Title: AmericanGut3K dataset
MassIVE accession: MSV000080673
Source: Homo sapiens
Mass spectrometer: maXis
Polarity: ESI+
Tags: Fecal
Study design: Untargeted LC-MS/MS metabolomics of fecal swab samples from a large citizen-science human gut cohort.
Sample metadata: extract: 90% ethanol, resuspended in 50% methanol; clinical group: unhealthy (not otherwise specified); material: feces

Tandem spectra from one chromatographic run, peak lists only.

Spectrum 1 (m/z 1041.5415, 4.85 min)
  633.2579|100%
  634.2561|39%
  299.1402|23%
  635.2571|9%
  429.1693|7%
  255.1145|6%
  301.1184|5%
  253.0961|4%
  317.1145|4%
  636.2675|4%
  285.1237|3%
  300.1408|3%
  327.1323|3%
  715.3672|3%
  399.0384|2%
  632.2461|2%
  229.1018|2%
  190.0894|2%
  298.1313|2%
  689.3716|2%

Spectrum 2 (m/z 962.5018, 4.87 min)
  507.1319|100%
  331.1001|41%
  445.1342|26%
  508.1349|17%
  962.4980|16%
  415.1201|16%
  446.1330|13%
  525.1403|12%
  489.1192|10%
  85.0293|8%
  441.3779|8%
  427.1149|8%
  523.0952|8%
  379.0842|8%
  177.1633|7%
  147.0610|7%
  526.1362|7%
  657.4028|7%
  279.0422|7%
  349.1155|7%
  137.0178|6%
  335.0210|6%
  350.1153|6%
  172.1222|5%
  481.0859|5%
  129.0548|5%
  185.0380|5%
  428.1295|5%
  463.0844|5%
  561.7993|5%
  457.5048|5%
  820.4741|5%
  482.3630|5%
  583.2554|5%
  269.2291|4%
  299.0770|4%

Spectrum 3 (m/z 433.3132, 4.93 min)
  414.3005|100%
  415.3036|39%
  201.1653|18%
  321.2575|13%
  339.2700|11%
  215.1810|10%
  161.1328|8%
  76.0389|8%
  239.1774|8%
  185.1291|7%
  133.0995|7%
  177.1267|7%
  159.1143|6%
  119.0835|6%
  147.1155|6%
  416.3049|5%
  254.1993|5%
  175.1485|5%
  227.1778|5%
  157.1008|5%
  433.3094|5%
  225.1648|5%
  216.1815|4%
  431.2771|4%
  163.1515|4%
  107.0842|4%
  143.0856|4%
  238.1425|3%
  189.1656|3%
  128.0534|3%
  158.0797|3%
  131.0855|3%
  176.1512|3%
  148.1180|3%
  145.1037|3%
  160.1237|3%

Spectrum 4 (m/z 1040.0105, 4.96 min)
  583.2568|100%
  584.2580|23%
  297.1257|11%
  583.7545|10%
  585.2589|7%
  298.1258|6%
  584.7563|3%
  285.1255|2%

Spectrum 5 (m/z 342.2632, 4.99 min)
  342.2654|100%
  85.0262|28%
  285.1983|15%
  146.0574|11%
  325.2467|10%
  328.1884|9%
  168.9883|8%
  184.0727|8%
  191.1524|8%
  281.9609|7%
  284.2060|7%
  143.0868|7%
  161.0949|7%
  141.0753|7%
  214.0399|6%
  112.0773|6%
  327.2004|6%
  148.1163|5%
  282.2153|5%
  157.0435|5%
  278.2361|5%
  144.1013|5%
  202.0838|5%
  214.9898|5%
  244.1171|5%
  77.0037|4%
  205.0509|4%
  212.1064|4%
  219.2173|3%
  266.0892|3%
  299.1692|3%

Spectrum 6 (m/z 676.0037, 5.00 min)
  676.0056|100%
  277.1584|14%
  315.1328|13%
  329.1186|13%
  233.0889|12%
  456.2287|12%
  633.2015|12%
  177.1093|11%
  299.1458|11%
  632.1630|11%
  353.2248|10%
  666.4046|10%
  468.2979|10%
  374.2244|9%
  141.0916|9%
  295.1119|9%
  346.1934|9%
  444.1588|9%
  490.2845|9%
  635.2034|9%
  264.1703|9%
  102.0687|8%
  193.1040|8%
  302.1186|8%
  535.0724|8%
  633.1597|8%
  166.0837|8%
  169.0210|8%
  287.1299|8%
  171.1181|8%
  221.1365|8%
  317.1204|8%
  409.0743|8%
  582.2177|8%
  674.3516|8%
  225.1051|7%

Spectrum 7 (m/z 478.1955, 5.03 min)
  478.1972|100%
  450.2003|29%
  297.1199|25%
  460.1877|16%
  451.2107|13%
  298.1263|11%
  390.1720|9%
  461.1886|8%
  183.0898|6%
  271.1045|6%
  378.1880|6%
  304.1459|6%
  269.1413|5%
  330.1647|5%
  152.0733|5%
  239.1201|5%
  299.1402|5%
  319.1687|5%
  331.1624|4%
  255.1157|4%
  210.1103|4%
  211.0850|4%
  120.0787|4%
  314.1672|4%
  386.1527|4%
  401.1622|4%
  452.2070|4%
  302.1203|4%
  333.1786|4%
  344.1379|4%
  284.1214|4%
  373.1655|4%
  415.2033|4%
  237.1025|4%
  341.1607|4%
  391.1432|4%

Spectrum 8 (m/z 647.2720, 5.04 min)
  647.2734|100%
  299.1407|36%
  255.1168|27%
  301.1214|19%
  285.1230|12%
  300.1425|10%
  301.1534|10%
  267.1153|9%
  297.1274|7%
  311.1336|7%
  327.1456|7%
  607.3353|7%
  227.0811|7%
  243.1421|7%
  315.1333|7%
  217.1052|7%
  225.0941|6%
  300.0695|6%
  636.7665|6%
  212.0895|6%
  268.9855|6%
  286.1274|6%
  643.9976|6%
  204.0937|5%
  299.0537|5%
  441.1516|5%
  438.2031|5%
  483.6782|5%
  90.9785|5%
  447.1308|5%
  517.2990|5%
  563.2325|5%
  570.1652|5%
  504.1590|5%
  581.2374|5%
  644.2687|5%

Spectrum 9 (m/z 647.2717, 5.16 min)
  647.2719|100%
  299.1379|54%
  644.0115|7%
  255.1122|5%
  301.1198|5%
  327.1320|5%
  205.0948|4%
  297.1219|4%
  133.0843|4%
  239.1173|4%
  271.1461|4%
  442.1733|4%
  301.1460|4%
  443.1868|4%
  285.1208|4%
  242.1044|3%
  300.1414|3%
  321.1479|3%
  229.0968|3%
  413.1674|3%
  325.1636|3%
  148.0768|3%
  315.1320|3%
  224.1001|3%
  254.0891|3%
  414.1736|3%
  160.0800|3%
  228.1216|3%
  581.2452|3%
  329.1496|2%
  162.0869|2%
  206.1037|2%
  331.1228|2%
  240.1221|2%
  441.1571|2%
  345.1398|2%

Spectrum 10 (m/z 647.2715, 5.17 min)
  647.2725|100%
  299.1382|30%
  300.1425|15%
  327.1372|6%
  255.1126|6%
  172.0769|5%
  239.1167|5%
  443.1936|5%
  205.0933|4%
  226.1085|4%
  442.1701|4%
  271.1385|4%
  207.1133|3%
  644.0134|3%
  187.0863|3%
  285.1221|3%
  645.3130|2%
  571.2590|2%
  329.1423|2%
  328.1574|2%
  441.1522|2%
  212.1268|2%
  301.1383|2%
  425.1686|2%
  326.1179|2%
  645.3533|2%
  148.0765|2%
  345.1235|2%
  190.0844|2%
  331.1294|2%
  441.1875|2%
  444.1625|2%
  189.0974|2%
  197.1082|2%
  269.0950|2%
  510.1181|2%

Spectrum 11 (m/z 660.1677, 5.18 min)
  343.1313|100%
  660.1729|95%
  618.1587|26%
  299.1416|23%
  632.1652|23%
  473.1424|19%
  117.0511|18%
  586.1512|16%
  559.1464|16%
  574.1510|16%
  361.1486|15%
  649.1627|15%
  518.1392|14%
  349.2599|13%
  130.9456|13%
  497.1645|13%
  651.0172|13%
  344.1648|12%
  374.2739|12%
  499.1159|12%
  545.2883|12%
  535.2297|12%
  633.1703|12%
  136.0883|12%
  500.1277|12%
  658.4356|12%
  133.0885|11%
  312.1628|11%
  615.2562|11%
  201.1041|11%
  241.9807|11%
  643.2786|11%
  483.1247|10%
  563.2233|10%
  572.1548|10%
  590.1600|10%

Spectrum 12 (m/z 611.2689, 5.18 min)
  611.2616|100%
  429.1188|14%
  296.1061|13%
  241.1379|13%
  385.0833|13%
  491.2248|13%
  553.2584|12%
  595.2435|12%
  194.0564|12%
  542.2647|11%
  552.2447|11%
  149.0174|11%
  348.2038|11%
  151.0316|11%
  93.0692|11%
  589.7930|11%
  143.0396|10%
  171.1186|10%
  431.2324|10%
  279.1158|10%
  551.2379|10%
  199.1435|9%
  357.1584|9%
  509.6550|9%
  537.5370|9%
  363.0969|9%
  492.2334|9%
  550.2759|9%
  592.3431|9%
  131.0672|9%
  251.1457|9%
  577.3311|9%
  601.8962|9%
  609.2632|9%
  219.1014|8%
  247.1664|8%
